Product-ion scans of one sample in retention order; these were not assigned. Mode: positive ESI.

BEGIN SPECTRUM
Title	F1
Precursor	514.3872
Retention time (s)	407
Peak m/z	rel_int (%)
113.0417	10.2
173.8911	10.0
213.1216	9.7
223.0956	11.9
260.1669	11.2
268.1686	17.4
284.1093	11.7
302.1477	11.9
325.0393	11.2
325.2119	10.2
326.1633	11.9
336.2229	17.2
361.1198	11.7
380.2133	10.4
398.1732	32.2
403.1800	12.1
414.2717	10.6
430.2146	13.3
432.2161	100.0
433.2195	33.9
453.3090	10.4
458.2584	11.2
END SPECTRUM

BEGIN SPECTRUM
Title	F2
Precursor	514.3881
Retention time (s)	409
Peak m/z	rel_int (%)
122.0582	2.4
140.0630	2.5
269.1875	5.8
352.2177	2.0
430.2029	3.2
432.2175	100.0
433.2213	27.5
434.2180	15.0
435.2073	2.7
END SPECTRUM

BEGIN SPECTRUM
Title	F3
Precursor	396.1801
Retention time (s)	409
Peak m/z	rel_int (%)
59.9341	4.4
112.9909	4.2
116.0505	7.7
150.0596	4.4
157.0327	4.4
172.1134	14.4
173.1168	4.4
195.2315	4.9
196.1091	8.5
206.2262	5.6
218.1021	100.0
218.1859	6.1
219.1046	19.8
220.0971	15.7
222.9853	11.4
223.9895	5.7
227.9728	4.4
326.1513	6.9
328.1537	4.3
329.1819	4.4
335.1880	4.7
394.2593	4.8
END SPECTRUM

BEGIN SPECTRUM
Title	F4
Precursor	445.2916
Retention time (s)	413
Peak m/z	rel_int (%)
100.0176	7.9
105.0704	12.6
116.0533	8.9
123.0435	7.2
132.0796	8.3
149.1373	8.8
204.0972	7.7
207.1362	8.3
226.9646	10.6
273.1516	7.2
300.2070	8.6
331.1818	7.4
340.1428	100.0
341.1485	35.3
341.1838	8.3
347.1664	7.7
351.9779	7.1
402.7009	10.0
403.2362	7.1
443.2215	7.1
443.2599	11.1
443.3076	8.0
END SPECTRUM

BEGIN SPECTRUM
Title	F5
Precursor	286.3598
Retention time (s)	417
Peak m/z	rel_int (%)
122.0611	27.0
137.0915	21.5
147.0064	22.0
165.1270	27.5
173.1364	25.5
193.0580	30.0
209.9727	23.0
213.0444	30.0
216.9153	30.0
220.9335	22.5
222.0464	25.5
225.8718	27.5
226.9735	41.5
233.0550	29.5
233.0854	23.5
235.1437	26.0
240.0577	24.5
241.0917	27.5
244.9891	22.5
252.0498	44.0
252.0750	28.0
284.3315	100.0
END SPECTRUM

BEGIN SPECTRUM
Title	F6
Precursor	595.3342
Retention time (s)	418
Peak m/z	rel_int (%)
116.0535	55.1
119.0829	53.1
162.0981	46.9
167.0815	55.1
173.0763	50.0
177.0759	50.0
193.1190	49.0
202.1221	53.1
219.1747	100.0
233.0887	55.1
287.1561	73.5
355.1928	48.0
356.1461	48.0
374.2466	61.3
383.2235	49.0
398.2289	76.6
424.2391	50.0
487.1360	52.1
512.9887	58.2
592.2942	57.2
592.3585	57.2
593.3029	78.6
END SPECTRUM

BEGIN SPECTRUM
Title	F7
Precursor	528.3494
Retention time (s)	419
Peak m/z	rel_int (%)
121.1047	50.9
131.0893	49.1
135.0075	44.5
147.1153	47.2
152.0511	47.2
220.0753	92.6
229.1711	45.4
276.1667	44.5
361.7188	52.8
393.9131	50.0
411.2086	74.1
412.1898	47.2
417.1255	49.1
448.1798	67.6
462.2861	54.6
472.1924	56.5
487.2158	44.5
498.2481	55.6
498.3020	76.9
525.2630	62.1
526.2886	100.0
526.3223	90.8
END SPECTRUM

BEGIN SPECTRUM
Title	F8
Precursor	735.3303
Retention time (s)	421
Peak m/z	rel_int (%)
116.0532	13.5
156.1359	19.1
172.1138	12.8
182.1087	5.1
203.1014	5.5
207.2116	5.8
220.0812	5.8
227.0706	5.8
229.9738	6.5
296.0468	17.4
298.0410	9.1
319.0629	5.2
339.2132	5.5
340.1244	6.1
359.1217	7.9
360.1429	5.7
391.1068	7.6
399.0639	100.0
400.0658	19.0
401.0614	35.8
402.0576	7.1
547.1061	6.9
END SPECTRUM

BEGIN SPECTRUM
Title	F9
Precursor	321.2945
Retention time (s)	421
Peak m/z	rel_int (%)
145.0999	69.1
160.0176	72.7
160.1108	63.7
168.0119	83.7
172.1090	81.8
173.1161	90.9
177.1241	65.4
191.0731	74.6
219.1758	85.5
221.1109	69.1
261.8690	72.7
266.0365	92.7
272.1868	63.7
281.2100	85.5
282.0818	65.4
288.1202	83.7
304.7283	72.7
308.1178	70.9
317.7597	67.3
318.1819	100.0
319.1589	74.6
END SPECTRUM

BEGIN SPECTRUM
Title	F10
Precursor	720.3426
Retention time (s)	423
Peak m/z	rel_int (%)
116.0523	15.8
142.0765	6.5
172.1150	21.9
173.1172	14.3
173.1531	7.2
209.0839	6.4
218.0997	6.6
220.0787	7.3
234.0407	6.6
343.3459	7.7
353.2017	7.6
359.1231	10.3
383.0702	100.0
384.0752	11.3
385.0684	70.8
386.0703	12.6
387.0673	8.3
399.0608	7.6
401.0640	8.1
429.2028	6.3
467.2556	7.3
530.2433	6.6
END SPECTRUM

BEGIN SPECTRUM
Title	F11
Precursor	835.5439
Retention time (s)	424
Peak m/z	rel_int (%)
109.0665	41.2
135.0819	45.3
175.0948	37.8
194.0668	37.8
219.1015	47.3
226.9493	49.3
245.1142	42.6
255.1382	37.8
269.1195	44.6
316.1339	43.2
354.1651	38.5
360.2415	45.3
366.2017	52.7
371.2361	37.8
394.1994	41.2
395.2043	50.0
398.2291	100.0
399.2340	54.7
464.1943	56.7
669.3392	45.3
764.3535	44.6
833.4156	43.9
END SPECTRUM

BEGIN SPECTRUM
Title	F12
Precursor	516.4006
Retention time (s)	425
Peak m/z	rel_int (%)
133.0611	3.2
136.1084	3.4
203.8823	3.8
212.0320	3.8
216.1082	3.3
232.1479	3.2
239.0548	3.6
269.1883	4.9
270.1389	3.3
279.1086	3.2
296.1949	3.8
303.0877	3.9
336.2174	4.3
368.2532	6.0
429.4211	3.5
432.2176	100.0
433.2214	21.0
434.2164	11.0
464.3219	3.3
499.2603	3.3
513.1125	3.3
514.2953	14.4
END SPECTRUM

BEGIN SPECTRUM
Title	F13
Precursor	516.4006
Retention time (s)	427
Peak m/z	rel_int (%)
122.0644	8.5
169.0530	7.6
171.1163	7.8
174.0915	7.2
188.1083	7.8
209.0260	7.6
227.0916	7.8
251.1575	9.3
268.1646	7.2
269.1875	9.1
285.2020	7.2
293.1475	7.2
295.2023	7.2
336.2224	7.5
398.1786	7.3
399.2479	8.7
432.2174	100.0
433.2197	33.8
434.2157	16.7
445.9774	8.7
509.2875	7.6
514.2960	91.8
END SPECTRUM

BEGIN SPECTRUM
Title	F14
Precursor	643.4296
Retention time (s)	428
Peak m/z	rel_int (%)
139.1056	6.6
158.9654	7.2
170.0506	8.2
195.1131	6.2
196.1150	6.0
202.1214	6.7
221.1364	6.6
226.9524	6.7
269.1910	6.0
291.2494	7.1
295.1875	100.0
296.1902	23.2
325.2133	6.2
332.0748	7.3
367.1099	7.5
370.2125	6.2
371.1246	12.6
373.1188	7.7
424.9005	6.4
473.1878	6.2
475.9106	6.0
558.3046	6.0
END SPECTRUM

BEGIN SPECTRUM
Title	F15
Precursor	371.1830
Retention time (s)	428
Peak m/z	rel_int (%)
100.0796	11.6
135.0191	12.3
138.0419	12.8
152.9826	11.8
155.0844	12.1
166.0771	19.3
173.1302	13.1
178.0695	15.1
179.1105	13.1
223.1530	14.8
241.1085	15.3
261.0674	23.9
288.2310	13.6
291.1915	79.0
295.1869	71.6
298.1519	20.0
312.2400	12.3
313.6753	12.8
314.2007	11.8
330.2445	15.5
369.1222	100.0
369.2340	20.0
END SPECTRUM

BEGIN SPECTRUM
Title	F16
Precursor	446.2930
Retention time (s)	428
Peak m/z	rel_int (%)
198.0760	14.5
230.9007	12.8
231.0458	12.8
236.1525	13.7
274.1302	16.2
312.6716	12.5
339.6674	12.8
340.1413	100.0
341.1505	47.3
342.1512	24.5
342.1954	15.4
346.2083	17.4
350.1744	15.1
368.1626	14.0
369.1063	13.7
371.1145	36.5
404.0532	12.8
425.3513	16.5
441.1111	12.8
444.1944	20.2
444.3381	20.8
444.4485	15.7
END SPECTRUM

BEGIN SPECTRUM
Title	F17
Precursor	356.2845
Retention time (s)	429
Peak m/z	rel_int (%)
107.0864	54.3
134.1026	70.4
142.9289	69.2
145.1069	49.4
147.1106	66.7
148.9920	53.1
165.0559	58.0
172.1160	96.3
187.1458	54.3
203.1409	54.3
249.1491	61.7
259.1098	61.7
282.3064	58.0
295.1848	67.9
296.1566	55.6
304.6759	49.4
315.3693	59.2
316.1614	51.8
319.2545	59.2
324.2124	61.7
326.1969	100.0
340.3637	56.8
END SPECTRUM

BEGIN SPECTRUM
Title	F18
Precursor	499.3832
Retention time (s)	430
Peak m/z	rel_int (%)
140.9846	23.7
157.1056	23.7
158.9719	21.8
163.1109	19.9
174.0921	20.8
258.8568	19.9
292.0986	22.7
300.1562	20.4
304.1550	21.8
312.2389	21.8
313.2560	20.4
347.6838	22.3
359.1498	22.7
391.1122	21.8
398.2380	25.1
425.2155	100.0
426.2094	21.8
440.3047	28.0
461.1543	24.6
482.1033	22.7
494.3755	20.8
497.3290	23.2
END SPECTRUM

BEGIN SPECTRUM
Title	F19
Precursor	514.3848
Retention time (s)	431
Peak m/z	rel_int (%)
100.0736	12.1
155.0793	12.6
188.0909	14.6
189.1028	12.1
229.9702	12.1
245.9273	14.0
254.1494	12.6
270.2004	12.9
271.1629	13.2
287.1777	12.4
289.2216	14.0
336.2326	12.6
337.2291	22.5
366.2329	13.5
432.2171	100.0
433.2198	25.0
445.1786	15.2
446.2144	21.3
454.2051	12.4
457.2808	12.6
497.0959	12.9
501.7164	13.8
END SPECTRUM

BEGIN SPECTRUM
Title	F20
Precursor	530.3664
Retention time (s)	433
Peak m/z	rel_int (%)
220.0764	53.2
336.2287	65.4
352.2216	30.6
366.2432	100.0
398.2105	27.8
432.1958	28.7
528.2562	29.3
END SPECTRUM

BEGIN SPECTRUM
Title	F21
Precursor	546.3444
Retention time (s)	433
Peak m/z	rel_int (%)
99.1284	63.8
135.0747	62.3
136.0733	63.8
154.1244	65.2
224.7583	69.6
231.8967	63.8
237.0740	60.9
257.0671	60.9
270.1418	60.9
280.0498	74.0
293.1678	66.7
303.8429	65.2
306.2794	63.8
309.2119	69.6
334.2431	59.4
433.1563	59.4
433.1977	59.4
443.6646	75.3
465.2135	68.1
527.1534	81.2
544.2639	100.0
544.2984	100.0
END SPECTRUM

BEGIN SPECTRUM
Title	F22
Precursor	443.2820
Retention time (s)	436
Peak m/z	rel_int (%)
112.0752	15.1
152.0584	15.1
160.0728	14.7
195.1322	16.6
213.1630	19.0
294.1428	13.9
339.7920	15.9
340.1430	100.0
341.1459	31.5
343.1888	14.7
344.1862	18.3
366.2139	19.0
384.3897	14.4
399.0739	14.2
401.0638	14.7
412.3345	22.1
424.3134	15.6
430.3430	22.6
438.2443	14.4
441.2173	48.3
441.2697	13.9
441.3419	23.3
END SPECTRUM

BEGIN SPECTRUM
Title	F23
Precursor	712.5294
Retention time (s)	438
Peak m/z	rel_int (%)
122.0658	4.2
161.0613	3.9
206.1315	4.0
228.1045	14.8
229.1109	4.9
244.1237	3.8
250.1269	3.8
289.1980	5.7
302.1489	4.0
310.1826	21.6
312.0772	4.0
349.1760	6.7
365.1943	15.6
366.1895	10.0
377.2135	3.9
400.2336	5.5
420.2528	4.6
425.2137	100.0
426.2177	24.8
430.0924	5.6
481.3258	4.4
710.3713	5.9
END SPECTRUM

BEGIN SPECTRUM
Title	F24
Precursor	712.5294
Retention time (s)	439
Peak m/z	rel_int (%)
137.0754	7.1
158.9683	7.5
180.1077	6.7
220.1485	6.9
228.1019	17.0
229.1090	6.7
237.0949	7.6
281.1326	10.7
310.1801	29.8
311.1845	6.8
326.1857	7.3
365.1963	8.2
413.1920	7.2
423.2510	7.1
425.2146	100.0
426.2178	25.8
426.2748	8.1
427.2172	10.0
432.2209	10.0
443.2096	8.6
662.4518	7.1
710.3618	24.9
END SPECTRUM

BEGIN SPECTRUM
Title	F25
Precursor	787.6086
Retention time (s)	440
Peak m/z	rel_int (%)
122.0612	9.3
170.0995	9.1
177.0892	9.3
191.0505	8.6
214.1343	9.1
226.9620	11.0
228.1004	10.5
260.1098	8.9
293.1024	9.7
310.1809	26.5
311.1810	9.6
383.2199	15.9
384.2208	11.9
385.2327	9.3
423.2520	10.3
425.2160	100.0
426.2174	11.6
769.4738	8.6
770.4666	9.3
771.4616	9.1
784.4210	8.9
785.3974	8.6
END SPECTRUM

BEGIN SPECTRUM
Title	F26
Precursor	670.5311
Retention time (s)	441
Peak m/z	rel_int (%)
216.0864	2.5
228.1024	9.9
310.1805	14.9
311.1845	3.6
312.1730	3.3
376.2448	2.3
383.2192	100.0
384.2226	26.0
667.3989	2.2
668.3253	2.8
END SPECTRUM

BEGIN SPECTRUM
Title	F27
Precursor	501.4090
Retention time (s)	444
Peak m/z	rel_int (%)
51.9090	7.8
134.0695	8.4
209.0760	8.9
273.1057	40.7
274.1074	11.5
286.0640	8.9
303.1576	100.0
304.1565	24.7
305.1577	13.0
329.1124	7.9
331.1501	54.6
331.2168	9.0
332.1504	12.7
333.1585	14.0
362.9304	8.2
394.4439	8.7
395.6780	8.5
402.2409	9.2
413.2302	9.6
425.2237	12.3
443.2826	10.6
499.2903	12.9
END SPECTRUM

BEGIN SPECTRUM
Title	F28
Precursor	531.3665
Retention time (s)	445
Peak m/z	rel_int (%)
143.1397	51.1
174.0848	52.2
175.1103	54.4
204.1675	56.6
209.0728	54.4
220.0746	77.7
220.0971	47.8
223.1306	77.7
243.0939	47.8
286.1111	54.4
310.1830	53.3
366.2435	84.4
378.0577	50.0
419.1091	100.0
431.1941	56.6
433.1943	52.2
444.3111	50.0
453.3160	50.0
463.3018	66.7
464.3390	50.0
474.8350	60.0
497.4741	53.3
END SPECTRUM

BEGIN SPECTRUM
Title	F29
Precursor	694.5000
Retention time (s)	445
Peak m/z	rel_int (%)
135.0459	37.9
171.1200	37.1
174.0866	53.6
179.0746	40.0
202.1167	84.3
228.1019	37.9
272.1191	37.9
286.1376	38.6
316.0849	36.4
318.1207	47.9
324.2244	44.3
360.2245	45.7
380.2158	48.6
398.2263	100.0
402.2682	39.3
412.1790	47.2
432.2174	77.9
434.2304	36.4
458.0695	40.0
624.2816	36.4
691.3520	47.9
692.3763	62.2
END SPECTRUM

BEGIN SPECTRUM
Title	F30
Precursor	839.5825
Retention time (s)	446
Peak m/z	rel_int (%)
174.0987	37.2
207.0695	41.9
258.2118	45.9
272.1166	64.2
288.1006	44.6
290.1193	61.5
318.1116	46.6
319.1100	45.3
352.2043	41.2
382.1781	49.3
384.2065	53.4
385.2156	72.9
398.2256	100.0
399.2366	47.3
431.2168	39.9
432.2025	50.0
433.2192	44.6
444.3029	64.9
464.1862	41.9
737.3586	52.0
821.4293	39.9
837.4288	70.9
END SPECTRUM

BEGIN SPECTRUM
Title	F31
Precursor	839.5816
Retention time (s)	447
Peak m/z	rel_int (%)
151.1509	41.5
219.0932	47.6
226.9508	42.9
233.1146	61.2
235.0879	40.8
242.1233	41.5
290.1215	49.7
318.1126	100.0
319.1085	53.1
321.0862	41.5
370.1991	52.4
380.2223	42.9
383.2184	55.8
398.2306	45.6
400.2136	52.4
414.2027	45.6
432.2078	53.1
444.3015	48.3
464.1985	57.1
466.2028	42.9
673.3256	49.7
837.4112	50.4
END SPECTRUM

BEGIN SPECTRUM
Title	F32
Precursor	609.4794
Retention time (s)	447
Peak m/z	rel_int (%)
119.0824	28.8
153.0603	33.5
166.1406	29.4
194.1530	38.2
196.1107	32.9
228.1024	75.3
301.1891	100.0
310.1779	46.5
319.2233	41.2
322.1689	35.3
427.2674	29.4
433.2403	30.6
478.1150	28.8
493.3420	36.5
526.1724	37.0
527.3279	30.0
557.8444	30.0
588.4417	28.2
590.3790	30.0
606.3292	36.5
606.8940	32.9
607.8455	28.2
END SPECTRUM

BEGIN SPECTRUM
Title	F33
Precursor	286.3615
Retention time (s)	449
Peak m/z	rel_int (%)
99.0802	41.7
159.0099	44.7
159.1216	54.4
165.0165	51.4
170.1091	43.7
174.1480	43.7
176.0730	63.1
190.0701	54.4
205.0615	48.5
206.1184	100.0
209.0503	57.3
209.7587	46.6
210.9710	46.6
212.1374	45.6
215.9894	47.6
228.7573	51.4
239.0344	48.5
243.0446	45.6
258.1674	48.5
266.1287	42.7
268.3017	52.4
269.0226	42.7
END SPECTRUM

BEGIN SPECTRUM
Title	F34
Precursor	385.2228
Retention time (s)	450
Peak m/z	rel_int (%)
107.0878	6.4
129.0687	6.5
173.1359	6.7
179.0776	7.3
213.1648	6.5
220.1713	6.4
222.0592	6.5
228.0998	16.5
236.0686	7.8
239.1853	6.4
273.0258	100.0
274.0296	19.4
293.1524	6.4
295.8297	6.8
310.1759	7.0
335.8584	7.6
353.8351	7.0
361.2289	7.0
362.2526	7.2
383.2186	63.3
383.2683	8.5
385.2263	11.8
END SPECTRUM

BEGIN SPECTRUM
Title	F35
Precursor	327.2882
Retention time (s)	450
Peak m/z	rel_int (%)
152.1166	8.2
163.1456	5.8
172.1162	7.6
194.0735	6.1
194.1318	8.4
199.1434	5.8
244.0690	6.3
265.2141	7.1
267.2682	8.9
279.1530	8.4
279.7419	8.2
280.1414	7.4
280.9449	7.1
285.2741	7.9
295.1832	5.8
296.3263	7.4
299.1316	8.2
307.2675	5.8
320.2064	6.1
325.1609	6.4
325.2125	100.0
325.2674	9.7
END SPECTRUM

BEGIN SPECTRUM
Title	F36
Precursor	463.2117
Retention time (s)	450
Peak m/z	rel_int (%)
107.0919	10.6
113.0056	10.8
133.0830	12.7
152.1028	11.0
158.9661	10.8
163.1075	11.4
187.1476	10.2
214.1917	10.6
251.0706	11.4
321.1845	11.4
347.1664	10.4
351.9062	10.4
385.1510	12.5
401.1100	50.9
402.1132	28.9
403.1048	100.0
404.1089	48.7
419.1259	23.1
420.1853	10.4
421.1138	12.1
460.2865	18.9
461.2527	14.1
END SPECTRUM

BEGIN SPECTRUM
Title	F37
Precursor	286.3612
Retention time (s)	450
Peak m/z	rel_int (%)
87.9375	29.8
112.9779	28.8
127.0240	26.8
129.0642	29.8
151.1462	29.8
155.1083	24.8
156.1360	23.2
165.1277	24.2
166.1433	23.2
166.9986	23.2
173.0949	27.3
190.0394	30.3
191.0345	27.8
197.0540	38.4
206.0545	28.8
206.1207	100.0
213.1590	25.8
248.1467	29.8
269.0194	24.2
275.9769	25.3
284.2029	23.7
284.3285	30.8
END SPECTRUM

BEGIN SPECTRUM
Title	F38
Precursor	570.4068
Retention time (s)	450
Peak m/z	rel_int (%)
105.0683	41.0
153.0618	43.6
166.0674	100.0
180.0761	45.1
183.0809	41.0
191.0195	28.7
199.0738	33.8
231.0779	29.2
251.1053	39.0
265.1558	29.7
275.1079	32.3
277.1212	51.3
318.1585	55.9
339.1707	37.9
343.1685	39.5
356.1711	29.7
357.1787	35.4
461.1364	31.8
538.2704	35.4
538.3113	29.7
553.3840	29.2
568.3261	39.0
END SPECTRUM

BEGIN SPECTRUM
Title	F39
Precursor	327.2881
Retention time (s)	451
Peak m/z	rel_int (%)
105.0669	3.0
111.1160	2.9
134.0660	2.9
135.0831	2.9
136.0446	3.3
137.1309	3.2
137.1610	3.4
148.9814	3.4
180.1416	2.7
181.0991	2.9
183.1697	2.7
193.1901	2.8
198.0861	2.9
224.9897	2.9
239.0560	3.5
286.3074	6.9
298.1686	2.9
309.1785	2.9
314.0331	2.8
324.8810	3.1
325.1716	2.8
325.2128	100.0
END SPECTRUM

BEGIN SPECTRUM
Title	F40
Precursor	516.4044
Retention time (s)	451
Peak m/z	rel_int (%)
107.9648	48.7
122.0560	47.0
185.1167	46.1
258.1227	44.4
259.2044	44.4
269.1826	67.8
270.0452	49.6
270.1859	65.2
311.7065	50.4
319.1602	46.1
325.2146	43.5
337.2369	48.7
347.1274	44.4
349.1119	52.2
377.0452	45.2
432.2164	100.0
433.2239	53.9
472.2206	44.4
478.1458	55.6
483.3896	45.2
495.7675	45.2
514.2542	69.5
END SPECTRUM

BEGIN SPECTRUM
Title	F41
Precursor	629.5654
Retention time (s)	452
Peak m/z	rel_int (%)
102.0898	3.4
105.0669	3.6
153.1269	3.3
192.9993	3.4
205.0787	3.5
292.0222	3.6
315.2969	3.8
323.7091	3.4
325.2120	79.3
326.2173	13.9
327.2273	100.0
328.2322	23.6
331.2181	5.0
343.2259	14.7
344.2239	5.4
345.2358	6.9
359.2534	3.6
362.1977	3.6
426.2811	3.8
525.1873	3.6
627.3146	6.9
627.4365	17.0
END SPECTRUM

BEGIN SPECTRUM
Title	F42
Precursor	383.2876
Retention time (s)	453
Peak m/z	rel_int (%)
95.0824	17.2
97.0132	16.8
113.1346	17.5
145.1036	18.8
152.0527	19.1
155.0314	23.8
158.1841	17.2
175.1500	16.5
181.1044	17.2
239.1390	16.2
242.1117	16.5
251.1582	17.2
273.0284	100.0
298.2579	17.2
303.1130	18.8
305.2350	24.1
322.0785	15.8
325.2200	20.1
335.2531	18.2
361.2364	16.8
364.1204	18.2
381.1390	16.2
END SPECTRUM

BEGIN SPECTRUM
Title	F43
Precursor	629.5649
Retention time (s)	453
Peak m/z	rel_int (%)
139.1337	9.4
159.0840	9.9
159.1241	11.5
209.1166	9.2
238.9402	10.6
254.1924	10.8
310.1786	12.6
319.2277	10.8
324.1913	13.5
325.2118	56.1
325.2716	13.9
326.2133	38.3
327.2292	100.0
328.2317	34.2
331.2240	30.2
332.2365	16.4
344.1621	11.9
345.2381	12.4
361.2099	10.3
545.2654	9.9
627.3136	14.7
627.4473	17.3
END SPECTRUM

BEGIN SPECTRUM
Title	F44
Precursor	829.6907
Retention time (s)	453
Peak m/z	rel_int (%)
137.0585	77.0
186.1307	57.5
211.0924	66.7
217.1229	57.5
258.1578	100.0
291.1237	88.5
302.1437	58.6
313.1882	64.4
314.1812	60.9
342.2118	57.5
376.1956	62.1
379.1928	65.5
409.1791	57.5
426.1906	58.6
445.2507	94.2
473.2412	66.7
479.2646	60.9
486.8618	67.8
487.2131	70.1
522.5818	65.5
827.4382	71.3
827.5162	68.9
END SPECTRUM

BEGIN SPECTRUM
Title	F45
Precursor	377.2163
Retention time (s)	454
Peak m/z	rel_int (%)
97.0329	52.9
101.0190	50.6
133.0647	58.8
136.0471	52.9
136.9887	57.6
156.1411	50.6
170.0626	61.2
174.9343	55.3
183.1123	51.8
192.0827	100.0
197.0458	52.9
209.0909	56.5
211.1519	67.0
217.1112	67.0
222.0805	83.6
257.0817	58.8
281.1784	57.6
282.2740	61.2
308.1568	97.7
329.2056	54.1
375.2162	91.8
375.3511	52.9
END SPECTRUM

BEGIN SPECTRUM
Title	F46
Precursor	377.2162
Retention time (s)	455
Peak m/z	rel_int (%)
105.0710	41.0
107.0878	25.9
147.1122	25.0
171.1239	25.5
193.0961	25.9
215.0984	25.5
221.1497	30.7
222.0874	80.7
240.1064	37.3
259.9451	25.5
264.1382	37.3
293.1358	26.9
295.1832	26.9
308.1626	100.0
309.1700	43.4
329.2099	41.0
342.1924	38.7
343.1918	42.0
360.1675	56.2
374.2105	49.1
375.2187	56.6
375.2921	38.7
END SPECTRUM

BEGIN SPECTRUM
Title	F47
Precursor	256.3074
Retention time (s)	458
Peak m/z	rel_int (%)
102.0858	41.7
133.1036	49.0
145.0989	49.0
156.0714	55.2
160.8408	39.6
165.0166	46.9
166.8983	38.5
167.1041	46.9
174.1442	51.0
179.1012	43.7
184.9703	41.7
208.9900	38.5
212.0883	39.6
217.9887	39.6
227.1980	40.6
230.0777	55.2
235.1004	42.7
237.1155	100.0
248.1781	57.3
254.2464	39.6
END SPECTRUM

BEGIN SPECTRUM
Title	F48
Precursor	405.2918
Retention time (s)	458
Peak m/z	rel_int (%)
105.0686	24.5
121.0997	9.9
172.1141	12.6
192.0882	15.5
223.0983	12.8
228.1138	9.9
249.1250	29.3
250.1297	12.4
302.7044	11.1
303.0230	12.8
307.2221	11.7
316.1703	16.6
325.2150	26.6
326.2169	11.5
327.1724	100.0
328.1767	49.5
347.1664	10.5
361.6527	11.3
362.2774	10.1
365.1879	22.0
369.2343	11.3
388.2051	10.1
END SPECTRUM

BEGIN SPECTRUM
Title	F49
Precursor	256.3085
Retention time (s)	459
Peak m/z	rel_int (%)
61.0050	73.4
102.0880	75.0
124.0034	90.0
128.0625	75.0
151.0950	70.0
169.0988	65.0
171.1102	75.0
174.1451	63.4
196.2200	70.0
202.0524	70.0
203.9948	65.0
211.0639	76.6
214.1280	76.6
214.2124	63.4
221.0649	80.0
225.1036	95.0
229.0860	68.3
230.1263	61.7
231.0692	68.3
235.0428	100.0
241.2676	63.4
249.8806	75.0
END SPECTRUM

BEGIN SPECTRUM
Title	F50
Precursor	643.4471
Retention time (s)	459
Peak m/z	rel_int (%)
149.1348	16.6
196.1091	16.9
215.1484	17.9
224.7991	16.6
228.1015	47.6
236.0721	19.5
255.1520	17.6
289.1529	15.7
310.1771	15.7
335.1531	100.0
337.1485	25.9
344.1693	26.8
382.1638	16.9
391.1913	16.3
417.2338	18.9
463.9761	17.6
499.2261	17.6
527.2962	20.8
529.2733	16.9
561.2900	43.8
562.2979	16.3
563.2847	21.1
END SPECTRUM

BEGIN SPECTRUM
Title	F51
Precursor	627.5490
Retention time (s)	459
Peak m/z	rel_int (%)
92.0567	12.6
172.1165	10.6
174.0959	12.2
181.0512	10.1
183.0839	11.0
211.1362	10.4
226.9525	15.1
247.1701	12.0
256.1001	15.7
297.3141	11.8
322.1470	10.4
325.2131	100.0
325.2691	11.2
326.2156	26.3
327.2343	12.4
343.2224	26.3
344.2181	16.2
389.2533	11.2
393.1499	10.1
427.1740	10.6
624.3268	10.1
625.3028	13.5
END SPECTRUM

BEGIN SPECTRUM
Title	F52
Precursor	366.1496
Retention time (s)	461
Peak m/z	rel_int (%)
112.0225	17.3
113.0286	17.6
115.0529	13.3
116.0582	14.0
119.0871	8.2
134.0198	13.4
168.0765	9.5
182.0982	15.6
183.1005	12.4
191.0722	9.3
216.0841	28.5
217.0914	66.5
218.0923	18.4
294.1323	13.8
309.2163	13.8
313.1917	9.0
325.2127	100.0
326.2144	19.8
327.2311	33.7
330.1048	18.8
343.2229	37.2
344.2310	9.3
END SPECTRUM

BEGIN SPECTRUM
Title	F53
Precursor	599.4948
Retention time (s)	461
Peak m/z	rel_int (%)
151.8103	3.5
181.1370	4.8
206.1252	3.8
208.1419	3.2
220.7746	2.7
228.1027	65.5
229.1045	10.2
230.0992	3.5
265.1467	2.7
269.0755	2.7
298.1762	2.8
310.0056	2.7
310.0511	3.0
310.1797	54.4
311.1835	16.4
312.1960	100.0
313.2010	16.0
314.1918	6.1
495.7466	3.2
516.3062	2.9
551.2994	2.8
596.3918	3.0
END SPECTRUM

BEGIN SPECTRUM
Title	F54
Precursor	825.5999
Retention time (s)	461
Peak m/z	rel_int (%)
143.0888	35.4
192.1036	40.6
219.1002	33.7
234.0896	48.0
311.2050	32.0
318.1534	37.2
360.2999	36.6
366.2436	33.2
384.2461	52.0
385.2492	37.2
388.2099	37.7
396.1957	38.3
398.2319	100.0
399.2661	33.7
449.2052	34.3
464.1924	32.0
501.2872	34.9
534.2906	36.0
657.3340	41.1
808.4326	43.4
822.4525	54.3
823.4376	72.0
END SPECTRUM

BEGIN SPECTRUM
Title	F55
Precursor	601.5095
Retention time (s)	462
Peak m/z	rel_int (%)
119.0828	3.9
150.0988	4.7
172.1166	4.2
179.1312	3.9
192.0776	3.9
209.1254	3.9
219.1366	4.1
228.1016	56.7
229.1048	9.2
230.1004	5.7
273.1845	3.9
295.1497	4.0
310.1813	26.1
311.1834	10.4
312.1950	100.0
313.1981	18.6
326.1923	4.1
344.1851	4.0
361.2373	4.0
413.2277	7.8
465.1688	4.2
490.2412	3.9
END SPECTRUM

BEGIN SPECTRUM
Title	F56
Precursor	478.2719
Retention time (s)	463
Peak m/z	rel_int (%)
95.0886	52.5
133.1018	57.5
135.0826	53.8
148.0870	62.5
207.9936	55.0
230.1207	68.7
247.1611	61.3
306.1602	56.3
316.2421	58.8
360.1605	57.5
367.2404	100.0
376.1544	55.0
384.1921	61.3
386.1975	60.0
409.2491	58.8
431.2107	57.5
453.1996	57.5
461.7677	53.8
464.1698	56.3
475.2990	91.2
476.1982	68.7
476.7212	65.0
END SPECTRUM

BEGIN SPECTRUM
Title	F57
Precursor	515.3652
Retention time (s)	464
Peak m/z	rel_int (%)
116.0492	74.1
156.1390	35.9
173.0762	35.9
174.0835	53.4
176.1080	36.7
177.0864	36.7
195.1124	35.9
201.0921	34.4
219.0926	41.2
255.8999	38.2
275.1321	38.9
351.3103	36.7
366.2385	100.0
400.0860	36.7
413.2159	37.4
417.2182	37.4
468.2000	35.1
477.2905	37.4
477.3210	38.2
497.3103	61.1
513.2399	38.9
513.2905	35.9
END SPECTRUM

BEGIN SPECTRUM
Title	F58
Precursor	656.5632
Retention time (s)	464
Peak m/z	rel_int (%)
116.0544	5.9
145.1066	5.3
149.9990	4.6
171.0558	4.9
172.1154	8.1
214.1545	5.3
228.1005	6.4
236.2009	4.8
274.1790	5.1
282.1209	4.7
297.0573	5.2
310.1793	8.9
360.2285	11.5
367.0210	5.1
367.2392	100.0
368.2390	32.9
369.2409	8.7
379.1748	4.7
392.2251	11.2
409.2491	4.6
504.7824	4.8
557.2922	4.7
END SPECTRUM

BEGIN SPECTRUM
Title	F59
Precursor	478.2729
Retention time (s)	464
Peak m/z	rel_int (%)
139.0418	55.3
151.1125	55.3
158.9617	57.3
312.2035	53.4
327.2215	46.6
344.1339	47.6
352.2362	46.6
365.4027	46.6
366.2357	90.3
367.2361	71.9
368.2015	100.0
368.2536	50.5
368.8993	54.4
369.2335	52.4
373.2079	53.4
385.2012	63.1
435.2890	78.7
439.3211	58.2
443.2780	49.5
444.2968	81.6
475.3332	78.7
476.2959	78.7
END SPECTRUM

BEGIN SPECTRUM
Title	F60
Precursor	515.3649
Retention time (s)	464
Peak m/z	rel_int (%)
131.0846	72.0
150.1234	63.2
174.0852	67.6
177.9536	64.7
203.1406	67.6
208.1258	67.6
222.1223	73.5
227.1029	73.5
231.1453	69.1
236.1062	64.7
240.9993	67.6
251.1441	100.0
286.1421	66.2
305.0124	66.2
344.2633	67.6
366.2401	97.1
390.7436	82.3
398.2176	66.2
443.0518	76.5
449.1716	69.1
498.3694	76.5
513.2847	63.2
END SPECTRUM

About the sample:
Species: Cyanobacteria
MS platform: maXis
Preparation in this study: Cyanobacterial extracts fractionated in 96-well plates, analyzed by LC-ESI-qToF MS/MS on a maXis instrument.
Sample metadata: method: LC-ESI-qToF MS/MS, maXis
Title: Cyanobacteria
Repository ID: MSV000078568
